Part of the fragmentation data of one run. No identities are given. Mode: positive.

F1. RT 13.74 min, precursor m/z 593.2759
peakList = [(123.0404, 17), (237.1103, 12), (267.0841, 13), (310.3126, 29), (338.3632, 15), (419.2174, 12), (437.2127, 19), (448.2144, 14), (459.2200, 22), (461.2334, 15), (505.2269, 27), (591.2498, 22), (591.2990, 23), (593.2768, 100)]

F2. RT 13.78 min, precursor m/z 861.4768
peakList = [(228.9731, 2), (270.9873, 10), (286.9787, 3), (288.9983, 3), (301.2081, 2), (329.0277, 14), (330.0295, 3), (583.2523, 15), (584.2552, 3), (605.2370, 17), (606.2388, 4), (607.2489, 2), (858.5182, 2), (861.4766, 100)]

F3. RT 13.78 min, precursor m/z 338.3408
peakList = [(97.1011, 13), (100.0716, 12), (111.0813, 10), (114.0895, 16), (179.1026, 11), (181.0218, 10), (222.1194, 10), (226.1203, 10), (265.1094, 13), (314.1974, 12), (321.3153, 13), (322.3096, 12), (336.1925, 11), (338.3436, 100)]

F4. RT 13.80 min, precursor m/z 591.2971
peakList = [(310.3106, 14), (419.2197, 10), (431.1769, 9), (446.2097, 10), (447.2219, 10), (460.2238, 16), (461.2268, 22), (503.2511, 11), (533.2540, 9), (561.2908, 17), (588.5590, 14), (589.2973, 13), (589.4055, 9), (591.2994, 100)]

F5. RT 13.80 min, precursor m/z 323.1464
peakList = [(141.0698, 9), (185.0565, 7), (203.0307, 8), (211.0746, 11), (213.0503, 10), (241.0512, 19), (255.0664, 16), (271.0940, 8), (281.0840, 20), (285.1117, 12), (297.1115, 13), (321.1298, 9), (321.1639, 9), (323.1474, 100)]

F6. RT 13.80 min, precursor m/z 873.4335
peakList = [(190.9982, 16), (235.0098, 19), (237.0049, 18), (261.2209, 27), (313.2732, 100), (335.1554, 21), (335.2553, 42), (374.9907, 49), (376.9839, 23), (392.9973, 21), (539.2764, 17), (561.2851, 26), (595.2072, 21), (873.4307, 84)]

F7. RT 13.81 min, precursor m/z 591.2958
peakList = [(169.0871, 14), (310.3130, 20), (355.0611, 13), (447.2094, 13), (459.2251, 14), (460.2232, 17), (461.2293, 23), (533.2558, 28), (561.7860, 18), (587.5452, 14), (588.5588, 35), (589.2841, 14), (589.3146, 14), (591.2969, 100)]

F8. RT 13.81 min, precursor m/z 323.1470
peakList = [(165.0662, 14), (187.0754, 12), (213.0560, 19), (227.0762, 12), (239.0709, 12), (241.0494, 46), (255.0646, 45), (259.0975, 16), (271.0959, 26), (281.0807, 51), (285.1170, 21), (297.1116, 43), (321.1303, 15), (323.1456, 100)]

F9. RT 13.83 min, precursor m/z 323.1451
peakList = [(185.0606, 12), (193.0846, 7), (195.1056, 7), (227.0691, 19), (235.1319, 9), (239.0704, 23), (241.0523, 13), (255.0699, 8), (259.0980, 12), (271.0949, 17), (281.0822, 24), (297.1117, 21), (321.1442, 14), (323.1451, 100)]

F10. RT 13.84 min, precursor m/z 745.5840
peakList = [(107.0845, 14), (119.0859, 12), (121.0986, 18), (123.1158, 14), (148.9974, 33), (151.0728, 21), (157.1005, 16), (159.1141, 13), (173.1316, 24), (175.1477, 17), (595.4792, 12), (617.4719, 14), (743.4631, 100), (743.5892, 16)]

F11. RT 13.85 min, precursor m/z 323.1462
peakList = [(181.0814, 24), (213.0520, 41), (237.1118, 23), (239.0709, 66), (241.0479, 50), (253.0867, 22), (255.0672, 51), (260.1045, 23), (281.0782, 42), (285.1129, 27), (297.1115, 77), (321.1733, 26), (321.2093, 34), (323.1470, 100)]

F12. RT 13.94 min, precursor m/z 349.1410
peakList = [(109.0659, 12), (123.0404, 29), (179.1398, 17), (221.0714, 12), (235.0949, 15), (247.1364, 11), (257.1858, 12), (271.1360, 11), (293.1285, 23), (330.0650, 13), (347.1587, 20), (347.2151, 28), (347.2495, 12), (349.1381, 100)]

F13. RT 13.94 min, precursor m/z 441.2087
peakList = [(137.0604, 18), (153.0553, 16), (181.0822, 33), (197.0723, 20), (211.0672, 24), (237.1180, 15), (238.1117, 26), (250.1194, 15), (311.1477, 27), (336.2171, 15), (418.4112, 16), (439.1870, 33), (439.2300, 71), (441.2075, 100)]

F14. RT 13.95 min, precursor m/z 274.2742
peakList = [(88.0731, 6), (98.9662, 9), (106.0785, 6), (107.9672, 7), (168.9781, 7), (199.0829, 4), (202.0914, 5), (211.9679, 3), (220.0696, 4), (230.2426, 5), (233.0885, 4), (256.1337, 18), (257.1357, 6), (274.2758, 100)]

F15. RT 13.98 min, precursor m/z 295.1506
peakList = [(117.9789, 9), (124.0466, 12), (137.0907, 9), (158.9693, 13), (179.0668, 15), (181.0826, 9), (234.1200, 8), (235.1239, 21), (237.1082, 25), (260.1736, 9), (293.1402, 27), (293.1706, 19), (293.2125, 11), (295.1508, 100)]

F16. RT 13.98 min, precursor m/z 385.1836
peakList = [(83.0133, 29), (121.0628, 53), (123.0403, 56), (193.0811, 35), (197.0803, 39), (235.1293, 49), (237.1010, 48), (269.1228, 36), (285.1195, 30), (295.1519, 39), (327.1605, 40), (359.0744, 41), (383.1631, 75), (383.1985, 100)]

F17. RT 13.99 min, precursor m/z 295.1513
peakList = [(81.0724, 8), (131.0603, 8), (163.0751, 11), (177.0860, 10), (179.0681, 23), (195.0963, 16), (217.1162, 8), (224.0946, 10), (236.1052, 11), (237.1065, 32), (270.0871, 9), (278.1902, 9), (293.1669, 10), (295.1494, 100)]

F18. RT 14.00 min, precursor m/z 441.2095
peakList = [(116.0687, 32), (123.0427, 32), (137.0580, 29), (163.1104, 22), (181.0864, 28), (237.1115, 42), (251.1226, 44), (253.1068, 34), (282.1079, 21), (295.1139, 24), (311.1440, 21), (439.2036, 51), (439.2376, 79), (441.2140, 100)]

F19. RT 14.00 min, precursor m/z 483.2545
peakList = [(85.0260, 15), (123.0398, 44), (137.1225, 15), (237.1109, 16), (277.1326, 16), (291.1927, 15), (295.1501, 29), (321.1710, 17), (325.1621, 16), (355.1329, 16), (365.2101, 15), (481.2356, 71), (481.2659, 55), (483.2563, 100)]

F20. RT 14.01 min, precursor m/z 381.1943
peakList = [(151.0744, 11), (155.0479, 10), (173.0607, 12), (193.0849, 12), (209.0755, 11), (214.0574, 8), (223.0963, 10), (257.0822, 15), (271.0963, 30), (313.1475, 100), (314.1486, 20), (379.0775, 10), (379.2104, 18), (381.1903, 49)]

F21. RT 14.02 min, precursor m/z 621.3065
peakList = [(113.0608, 9), (137.0553, 7), (207.1030, 7), (311.3008, 5), (336.0914, 5), (434.2707, 5), (445.1968, 7), (459.2205, 7), (460.2285, 8), (461.2330, 6), (561.2851, 15), (593.2655, 10), (619.4080, 7), (621.3052, 100)]

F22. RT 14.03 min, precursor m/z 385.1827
peakList = [(123.0413, 32), (125.0859, 13), (137.0571, 41), (151.0750, 14), (164.0856, 17), (179.1015, 14), (181.0857, 27), (209.0827, 13), (237.1097, 16), (255.1213, 19), (298.0392, 13), (383.1625, 15), (383.2121, 31), (385.1847, 100)]

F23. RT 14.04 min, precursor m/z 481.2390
peakList = [(123.0402, 100), (137.0604, 19), (139.0731, 49), (195.0971, 22), (221.1136, 18), (237.1102, 30), (251.0700, 46), (251.2366, 16), (252.0706, 17), (277.1359, 19), (279.1554, 22), (445.2587, 16), (479.2141, 18), (479.2649, 31)]

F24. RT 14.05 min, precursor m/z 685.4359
peakList = [(685.4357, 100)]

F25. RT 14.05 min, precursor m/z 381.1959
peakList = [(135.0755, 16), (181.0816, 13), (233.1570, 15), (237.1084, 15), (257.0847, 19), (262.1937, 13), (271.1041, 14), (295.1533, 13), (313.1404, 87), (314.1485, 24), (321.1395, 13), (379.1701, 30), (379.2329, 13), (381.1912, 100)]

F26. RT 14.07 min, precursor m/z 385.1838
peakList = [(97.0658, 16), (122.0364, 19), (123.0400, 44), (137.0553, 23), (169.0460, 17), (237.1075, 27), (255.1205, 37), (269.1307, 15), (290.1346, 16), (309.1360, 16), (310.1418, 20), (379.9690, 16), (383.1685, 100), (383.1960, 62)]

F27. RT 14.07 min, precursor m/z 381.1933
peakList = [(123.0424, 82), (147.0410, 17), (171.1021, 16), (183.0646, 16), (215.0402, 20), (221.1163, 23), (237.1124, 21), (257.0749, 23), (297.1128, 21), (313.1439, 82), (323.1446, 18), (379.0356, 17), (379.1755, 61), (381.1958, 100)]

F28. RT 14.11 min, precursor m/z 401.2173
peakList = [(85.9909, 34), (119.0061, 37), (123.0414, 100), (133.0732, 38), (137.0620, 39), (255.0293, 50), (311.1486, 48), (335.1255, 36), (352.6790, 56), (353.1802, 63), (353.6863, 41), (356.1909, 48), (399.1401, 37), (399.2031, 84)]

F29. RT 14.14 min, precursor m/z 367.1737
peakList = [(123.0376, 18), (155.1850, 13), (163.0767, 16), (177.0924, 15), (195.0988, 32), (235.0986, 13), (237.1106, 35), (294.1534, 12), (307.1145, 17), (309.1705, 14), (365.1070, 13), (365.1548, 31), (365.1933, 54), (367.1784, 100)]

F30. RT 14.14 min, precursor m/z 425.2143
peakList = [(123.0415, 36), (165.0525, 16), (165.0946, 20), (170.0592, 15), (177.0947, 16), (181.0892, 16), (189.0105, 17), (195.1008, 25), (224.1006, 18), (279.1539, 20), (291.0872, 17), (423.1993, 35), (423.2318, 46), (425.2142, 100)]

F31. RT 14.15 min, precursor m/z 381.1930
peakList = [(123.0852, 12), (183.0668, 12), (215.0337, 15), (223.0935, 22), (235.1267, 18), (251.0870, 10), (255.1146, 16), (271.0957, 23), (296.1419, 11), (313.1431, 100), (314.1497, 28), (379.1744, 56), (379.2677, 16), (381.1934, 91)]

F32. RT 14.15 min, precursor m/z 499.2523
peakList = [(123.0403, 53), (125.0225, 25), (137.0560, 21), (179.0656, 20), (181.0825, 21), (183.0645, 28), (193.0820, 26), (223.0941, 25), (237.1103, 29), (251.1231, 25), (253.1429, 25), (497.2468, 91), (497.3225, 22), (499.2520, 100)]

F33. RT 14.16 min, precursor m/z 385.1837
peakList = [(94.0419, 19), (123.0426, 29), (125.0248, 20), (137.0598, 17), (181.0821, 23), (186.9986, 17), (255.1153, 28), (309.1283, 24), (312.1875, 17), (325.1652, 21), (361.6889, 23), (383.1668, 100), (383.2001, 49), (385.1866, 87)]

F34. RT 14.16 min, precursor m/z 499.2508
peakList = [(123.0402, 54), (137.0575, 35), (179.1026, 18), (193.0872, 29), (211.0924, 23), (237.1085, 26), (309.1441, 21), (311.1507, 20), (328.1537, 18), (365.1922, 20), (367.1328, 20), (497.2349, 91), (497.2660, 97), (499.2489, 100)]

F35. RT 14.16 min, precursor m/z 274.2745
peakList = [(80.9465, 8), (108.0889, 5), (110.0639, 7), (172.0802, 8), (178.0677, 7), (183.0981, 6), (202.0909, 5), (209.0769, 6), (215.0311, 5), (230.2462, 8), (256.0180, 6), (256.1305, 10), (257.2664, 5), (274.2754, 100)]

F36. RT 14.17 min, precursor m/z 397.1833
peakList = [(80.9482, 22), (123.0423, 19), (141.1459, 16), (181.0834, 16), (209.0794, 44), (223.0904, 16), (233.1493, 20), (279.1194, 36), (324.1536, 19), (395.1079, 22), (395.1679, 67), (395.1998, 61), (395.2494, 25), (397.1858, 100)]

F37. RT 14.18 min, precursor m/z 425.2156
peakList = [(121.0644, 23), (165.0466, 13), (179.0678, 34), (181.0864, 57), (193.0877, 15), (195.0992, 16), (197.0742, 14), (223.0959, 16), (237.1117, 25), (287.1566, 12), (295.1520, 26), (423.1971, 66), (423.2346, 44), (425.2157, 100)]

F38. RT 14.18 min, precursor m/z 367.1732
peakList = [(123.0405, 32), (137.0583, 38), (179.0740, 26), (183.0639, 17), (209.0772, 19), (237.1075, 28), (293.1302, 20), (309.1260, 23), (347.2171, 19), (365.1003, 22), (365.1542, 45), (365.1938, 60), (365.2414, 24), (367.1752, 100)]

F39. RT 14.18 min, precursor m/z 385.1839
peakList = [(123.0433, 27), (137.0562, 24), (163.0762, 14), (164.0785, 19), (169.0473, 17), (169.1127, 15), (179.1030, 44), (205.0835, 24), (237.1206, 25), (255.1206, 46), (311.1435, 23), (383.2031, 66), (383.3389, 13), (385.1816, 100)]

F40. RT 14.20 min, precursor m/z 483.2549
peakList = [(117.9564, 16), (123.0418, 26), (137.0624, 16), (179.0725, 22), (193.0891, 16), (235.1318, 24), (237.1111, 27), (251.1198, 19), (279.1258, 30), (293.1347, 26), (351.1836, 19), (481.1941, 22), (481.2469, 100), (483.2537, 70)]

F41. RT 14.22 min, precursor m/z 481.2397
peakList = [(123.0429, 59), (137.0579, 29), (255.0966, 31), (279.1157, 24), (279.1668, 23), (295.1550, 44), (297.1314, 24), (309.1591, 23), (351.1834, 32), (355.0871, 27), (390.3201, 33), (393.2473, 25), (436.8123, 23), (479.2240, 100)]

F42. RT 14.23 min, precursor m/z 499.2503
peakList = [(123.0388, 60), (164.0897, 25), (166.9527, 19), (209.0751, 39), (237.1087, 43), (239.0887, 24), (251.1268, 20), (255.1170, 20), (279.3396, 21), (363.2114, 25), (496.2306, 25), (497.2373, 47), (497.2906, 31), (499.2459, 100)]

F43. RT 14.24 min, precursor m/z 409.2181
peakList = [(123.0426, 13), (163.0674, 8), (183.0635, 12), (209.0730, 10), (221.1534, 9), (223.0959, 14), (237.1098, 9), (266.1089, 8), (349.1659, 10), (351.1296, 8), (351.1723, 15), (407.1682, 38), (407.1971, 30), (409.2157, 100)]

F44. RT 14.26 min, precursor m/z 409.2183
peakList = [(125.0225, 13), (166.0390, 10), (237.0771, 11), (239.9918, 11), (263.1217, 11), (271.1214, 13), (295.1529, 13), (341.1630, 12), (349.1968, 15), (351.1747, 12), (407.1698, 17), (407.2040, 32), (407.2438, 68), (409.2201, 100)]

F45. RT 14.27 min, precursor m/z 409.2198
peakList = [(155.0306, 28), (180.0772, 20), (181.0829, 27), (193.0885, 26), (235.1261, 30), (293.1772, 19), (301.1339, 20), (321.1700, 21), (339.1444, 24), (349.1972, 37), (351.1696, 22), (407.2051, 100), (407.2421, 42), (409.2150, 76)]

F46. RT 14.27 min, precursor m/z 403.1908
peakList = [(123.0386, 18), (132.9881, 12), (137.0576, 26), (191.0614, 13), (209.0824, 13), (273.1472, 19), (334.1157, 30), (335.1254, 20), (336.2171, 12), (339.1361, 13), (343.2376, 14), (401.1870, 49), (401.2789, 25), (403.1912, 100)]

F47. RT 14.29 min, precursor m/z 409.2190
peakList = [(123.0354, 33), (181.0882, 23), (195.0484, 16), (195.0988, 22), (225.0781, 17), (239.1202, 17), (255.0641, 19), (259.9751, 16), (339.1424, 19), (349.1703, 17), (351.1884, 18), (407.1950, 38), (407.2397, 47), (409.2198, 100)]

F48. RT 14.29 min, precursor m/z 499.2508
peakList = [(123.0407, 54), (137.0587, 13), (175.1522, 14), (197.0891, 20), (253.1046, 21), (307.1519, 16), (308.1803, 13), (320.1619, 13), (351.1743, 15), (496.2263, 15), (496.2610, 21), (497.2345, 59), (497.2756, 100), (499.2452, 93)]

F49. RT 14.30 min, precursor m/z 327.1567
peakList = [(90.9767, 8), (158.9683, 5), (185.0643, 4), (197.0738, 5), (211.0733, 4), (239.0713, 15), (241.0508, 6), (255.0654, 5), (271.0960, 18), (285.1135, 14), (297.1117, 15), (325.1281, 7), (325.1654, 12), (327.1609, 100)]

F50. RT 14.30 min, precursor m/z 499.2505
peakList = [(123.0407, 61), (137.0590, 42), (183.0664, 25), (195.0973, 28), (209.0838, 43), (295.1438, 46), (323.1553, 29), (373.1960, 31), (421.2292, 27), (437.2431, 43), (457.3306, 27), (497.2384, 100), (497.2751, 97), (499.2548, 68)]

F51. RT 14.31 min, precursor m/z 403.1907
peakList = [(80.9468, 15), (121.0536, 14), (134.0330, 19), (224.1031, 20), (265.1061, 29), (269.1230, 14), (317.2480, 16), (334.1152, 44), (335.1300, 38), (349.1615, 15), (401.1584, 24), (401.1866, 34), (401.3026, 34), (403.1847, 100)]

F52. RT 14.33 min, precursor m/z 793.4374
peakList = [(101.0719, 9), (151.0738, 6), (153.0565, 6), (265.1043, 6), (337.1948, 6), (376.0488, 6), (429.1786, 6), (464.1996, 7), (550.1953, 6), (551.2067, 24), (735.4174, 6), (790.6550, 6), (791.6577, 6), (793.4401, 100)]

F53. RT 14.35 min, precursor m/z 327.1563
peakList = [(90.9762, 13), (183.0816, 5), (239.0697, 23), (241.0452, 7), (253.0876, 5), (255.0594, 5), (257.1213, 5), (261.8959, 6), (271.0970, 26), (272.1008, 8), (285.1095, 12), (297.1097, 10), (325.1642, 9), (327.1598, 100)]

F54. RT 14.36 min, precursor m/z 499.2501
peakList = [(123.0405, 47), (163.0713, 37), (181.0809, 22), (191.0666, 19), (192.0917, 19), (197.0737, 50), (235.1349, 24), (265.1078, 29), (267.1227, 23), (365.1529, 18), (411.2977, 35), (483.2856, 23), (497.2620, 100), (499.2443, 54)]

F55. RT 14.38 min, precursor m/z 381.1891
peakList = [(80.9481, 24), (123.0389, 37), (125.0197, 27), (137.0546, 26), (164.0811, 36), (181.0881, 22), (191.0643, 23), (217.1183, 28), (223.0933, 30), (257.0802, 27), (313.1401, 46), (379.1767, 35), (379.2024, 28), (381.1877, 100)]

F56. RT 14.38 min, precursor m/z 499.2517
peakList = [(80.0218, 22), (123.0415, 22), (139.0691, 18), (139.0880, 17), (160.0339, 16), (177.0869, 15), (226.9504, 15), (253.1517, 18), (275.1622, 17), (277.1029, 20), (303.2400, 16), (496.2624, 39), (497.2360, 50), (499.2504, 100)]

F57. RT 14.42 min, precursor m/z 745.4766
peakList = [(124.9318, 15), (148.9971, 15), (181.0879, 16), (301.2173, 19), (305.2031, 15), (437.2219, 20), (443.2519, 13), (467.2742, 26), (489.2253, 17), (741.6499, 16), (742.6301, 17), (743.3834, 14), (743.4740, 15), (745.4738, 100)]

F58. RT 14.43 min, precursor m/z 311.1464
peakList = [(95.0480, 16), (137.0590, 25), (158.9618, 12), (159.1289, 13), (169.0458, 22), (179.0702, 22), (181.0848, 18), (215.0364, 13), (221.1104, 11), (239.0925, 13), (251.0875, 15), (251.1278, 16), (271.1724, 17), (309.1313, 100)]

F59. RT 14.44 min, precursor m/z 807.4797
peakList = [(123.0417, 8), (137.0609, 11), (415.3474, 11), (453.2403, 9), (681.4690, 37), (682.4803, 35), (700.4791, 8), (745.5029, 10), (768.9915, 8), (803.5764, 9), (804.6063, 11), (805.4203, 8), (805.5444, 12), (807.4796, 100)]

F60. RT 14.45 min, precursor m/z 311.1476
peakList = [(96.0456, 36), (107.9665, 90), (119.0492, 38), (137.0564, 65), (138.0693, 41), (177.0910, 36), (181.0857, 68), (185.0602, 48), (226.9523, 49), (237.1077, 44), (251.1254, 59), (257.0826, 59), (309.1331, 100), (309.2086, 37)]

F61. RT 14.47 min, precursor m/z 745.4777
peakList = [(170.9814, 19), (209.1465, 10), (237.1454, 9), (365.1128, 13), (365.3268, 9), (420.8772, 11), (467.2602, 18), (617.5342, 11), (676.5893, 11), (726.1750, 14), (742.4562, 9), (743.3796, 11), (743.6253, 12), (745.4814, 100)]

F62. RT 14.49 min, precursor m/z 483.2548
peakList = [(80.0280, 21), (123.0424, 47), (163.0736, 24), (181.0879, 20), (193.0790, 26), (211.0885, 20), (237.1077, 35), (255.1209, 22), (258.0755, 21), (267.1160, 20), (335.1830, 20), (480.2613, 37), (481.2387, 99), (483.2528, 100)]

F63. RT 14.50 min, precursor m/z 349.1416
peakList = [(107.9603, 3), (123.0814, 3), (137.0552, 4), (147.1210, 3), (179.1012, 6), (223.0927, 4), (283.0878, 3), (289.1318, 5), (291.1540, 9), (293.1361, 4), (347.1357, 7), (347.1761, 12), (347.2530, 13), (349.1430, 100)]

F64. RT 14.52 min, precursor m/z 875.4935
peakList = [(226.9491, 3), (270.9845, 12), (288.9961, 4), (329.0268, 16), (545.3602, 3), (597.2646, 9), (598.2711, 7), (605.2324, 18), (606.2311, 4), (607.2402, 3), (608.2526, 3), (745.4890, 3), (871.4244, 3), (875.4910, 100)]

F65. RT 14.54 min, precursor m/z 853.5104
peakList = [(226.9506, 24), (270.9831, 8), (295.1505, 10), (357.2310, 9), (367.2804, 9), (375.2501, 9), (554.3423, 10), (627.4962, 69), (628.4948, 33), (629.5084, 10), (809.0089, 8), (849.4797, 24), (851.4988, 11), (853.5151, 100)]

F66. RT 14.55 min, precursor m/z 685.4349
peakList = [(163.9959, 7), (226.9523, 9), (227.9290, 6), (235.0979, 6), (250.8740, 7), (341.1410, 6), (343.8913, 7), (396.0109, 6), (416.8743, 8), (552.7012, 6), (682.4807, 26), (682.9976, 7), (683.5029, 11), (685.4380, 100)]

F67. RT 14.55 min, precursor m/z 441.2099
peakList = [(123.0419, 25), (163.0719, 19), (164.0842, 31), (195.1000, 16), (197.0740, 26), (209.0768, 25), (219.1475, 17), (226.9469, 16), (277.1422, 22), (295.1568, 23), (326.1261, 16), (327.1136, 18), (340.2117, 19), (441.2151, 100)]

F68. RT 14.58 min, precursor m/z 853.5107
peakList = [(158.9667, 8), (216.9217, 14), (226.9485, 32), (317.9021, 9), (357.2444, 12), (368.2758, 8), (593.2952, 11), (605.5025, 8), (627.4976, 70), (628.5042, 27), (669.5360, 8), (850.4891, 11), (851.4882, 9), (853.5076, 100)]

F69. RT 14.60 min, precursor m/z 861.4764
peakList = [(158.9632, 4), (226.9470, 3), (270.9836, 10), (286.9814, 3), (288.9953, 3), (301.2151, 2), (329.0267, 13), (330.0288, 3), (583.2494, 17), (584.2510, 5), (605.2347, 18), (606.2377, 5), (607.2478, 4), (861.4781, 100)]

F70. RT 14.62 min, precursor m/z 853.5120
peakList = [(158.9659, 17), (226.9492, 14), (270.9833, 8), (306.8989, 7), (313.2743, 8), (367.2802, 11), (368.2868, 12), (627.4232, 8), (627.4940, 82), (628.5015, 16), (629.5070, 12), (647.8303, 7), (808.0126, 13), (853.5054, 100)]

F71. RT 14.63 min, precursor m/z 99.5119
peakList = [(78.9982, 11), (83.9964, 5), (84.9465, 3), (88.0046, 72), (89.0011, 22), (97.0095, 100), (98.0060, 30)]

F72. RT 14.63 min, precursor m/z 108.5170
peakList = [(77.9977, 21), (81.9300, 11), (82.9965, 17), (87.0050, 23), (89.0100, 29), (96.0090, 61), (97.0093, 56), (98.0114, 100), (102.9540, 23)]

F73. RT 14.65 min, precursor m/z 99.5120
peakList = [(78.9987, 11), (79.9972, 7), (83.9963, 9), (84.9951, 3), (87.0033, 6), (88.0039, 78), (88.0329, 2), (88.1079, 1), (89.0012, 21), (89.9988, 1), (93.0023, 1), (96.0097, 3), (97.0091, 100), (98.0061, 40)]

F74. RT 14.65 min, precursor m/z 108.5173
peakList = [(77.9992, 28), (78.9997, 19), (82.9969, 16), (85.0066, 10), (87.0041, 90), (88.0035, 26), (89.0013, 9), (93.0018, 7), (94.0130, 12), (95.0139, 22), (96.0093, 81), (97.0099, 39), (98.0130, 100), (99.9466, 16)]

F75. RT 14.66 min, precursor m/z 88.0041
peakList = [(77.9985, 100), (78.9970, 11), (84.0054, 24), (86.0084, 47), (88.0053, 35)]

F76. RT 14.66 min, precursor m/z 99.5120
peakList = [(77.9992, 2), (78.9983, 15), (79.0194, 6), (79.9965, 10), (82.9956, 2), (87.0048, 12), (88.0041, 55), (88.0359, 2), (89.0021, 27), (90.0015, 2), (96.0090, 6), (97.0089, 100), (98.0068, 30)]

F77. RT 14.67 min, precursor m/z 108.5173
peakList = [(77.9985, 44), (78.9987, 8), (82.0023, 4), (82.9970, 4), (84.0046, 3), (86.0034, 9), (87.0041, 100), (88.0043, 4), (96.0093, 34), (97.0096, 7), (98.0126, 11), (99.9476, 4), (105.0125, 7), (106.0157, 6)]

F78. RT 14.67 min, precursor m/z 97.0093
peakList = [(78.9948, 24), (85.0040, 5), (86.0067, 31), (87.0039, 100), (88.0026, 44), (88.0889, 6), (94.0128, 12), (97.0098, 65)]

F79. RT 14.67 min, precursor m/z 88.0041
peakList = [(77.9991, 100), (79.0006, 64), (81.9351, 49), (82.9966, 57), (86.0074, 74)]

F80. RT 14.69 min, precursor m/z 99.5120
peakList = [(77.9992, 7), (78.9982, 42), (79.9981, 8), (80.9954, 8), (83.9991, 27), (84.9422, 6), (87.0049, 44), (88.0037, 54), (88.1050, 6), (89.0023, 35), (89.9387, 7), (96.0095, 10), (97.0094, 100), (98.0059, 28)]

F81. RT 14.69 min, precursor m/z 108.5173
peakList = [(77.0017, 4), (77.9980, 27), (81.9355, 2), (82.9979, 4), (83.9980, 3), (86.0068, 6), (87.0037, 100), (88.0240, 2), (95.0117, 4), (96.0084, 27), (97.0096, 2), (97.0268, 2), (99.0118, 6), (99.9475, 6)]

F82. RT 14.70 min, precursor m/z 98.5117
peakList = [(77.9982, 19), (78.9938, 2), (79.0267, 2), (81.9373, 2), (82.9979, 6), (86.0042, 2), (87.0038, 100), (87.9825, 3), (88.0045, 14), (89.9623, 2), (96.0096, 59), (97.0081, 38)]

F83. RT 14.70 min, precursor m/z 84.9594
peakList = [(78.5114, 11), (81.5159, 8), (83.0105, 13), (84.9581, 100)]

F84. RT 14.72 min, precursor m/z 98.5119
peakList = [(77.9986, 20), (79.0175, 2), (79.9422, 2), (82.9970, 7), (85.0055, 2), (86.9835, 2), (87.0042, 100), (87.9860, 2), (88.0037, 11), (88.9516, 2), (90.9480, 1), (96.0092, 62), (96.0580, 2), (97.0092, 13)]

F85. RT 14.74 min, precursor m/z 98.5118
peakList = [(76.0219, 3), (77.9980, 14), (78.9996, 4), (82.9961, 8), (83.9928, 2), (86.0041, 2), (87.0036, 100), (88.0042, 10), (90.9481, 5), (95.0106, 4), (96.0093, 86), (97.0087, 9)]

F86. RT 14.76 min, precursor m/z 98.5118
peakList = [(77.9980, 19), (78.8832, 2), (78.9972, 3), (81.9359, 2), (86.9758, 2), (87.0038, 100), (87.0847, 2), (88.0033, 5), (88.0242, 4), (89.0096, 2), (90.9894, 2), (95.0133, 4), (96.0091, 62), (97.0084, 9)]

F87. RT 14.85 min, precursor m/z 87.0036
peakList = [(77.0010, 100), (82.9962, 77), (84.0184, 75), (87.0029, 66)]

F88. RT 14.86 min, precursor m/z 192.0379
peakList = [(90.9096, 53), (120.0145, 55), (128.9511, 67), (130.0709, 55), (132.9595, 42), (146.9706, 64), (147.0458, 54), (151.0129, 79), (155.0543, 45), (167.9623, 64), (175.0374, 84), (182.9816, 48), (183.0449, 45), (190.0648, 100)]

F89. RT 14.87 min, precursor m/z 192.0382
peakList = [(114.9645, 24), (128.9520, 47), (149.9428, 46), (150.9390, 24), (153.0127, 27), (157.0282, 22), (160.0162, 54), (164.9818, 26), (168.9302, 28), (169.9751, 25), (178.0515, 27), (182.0572, 29), (185.0578, 52), (192.0411, 100)]

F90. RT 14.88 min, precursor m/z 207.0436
peakList = [(84.9582, 90), (125.9865, 100), (126.9905, 13), (128.0604, 15), (143.9980, 64), (146.9613, 23), (149.0973, 16), (157.0689, 23), (173.0479, 16), (174.0395, 15), (191.0670, 14), (197.8929, 15), (201.9769, 14), (205.0597, 19)]

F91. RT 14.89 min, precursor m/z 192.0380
peakList = [(94.9498, 30), (107.9509, 34), (128.9506, 100), (131.9727, 64), (133.9614, 29), (135.0427, 78), (141.9649, 28), (148.9823, 28), (152.0338, 29), (160.0150, 59), (181.0248, 29), (185.0589, 40), (189.0453, 30), (192.0355, 68)]

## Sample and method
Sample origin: Citrus sinensis
Mass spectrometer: maXis 4G
Preparation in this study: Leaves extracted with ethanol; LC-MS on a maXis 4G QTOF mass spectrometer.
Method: maXis 4G LC-MS
Material: leaf
Extract: ethanol
Dataset: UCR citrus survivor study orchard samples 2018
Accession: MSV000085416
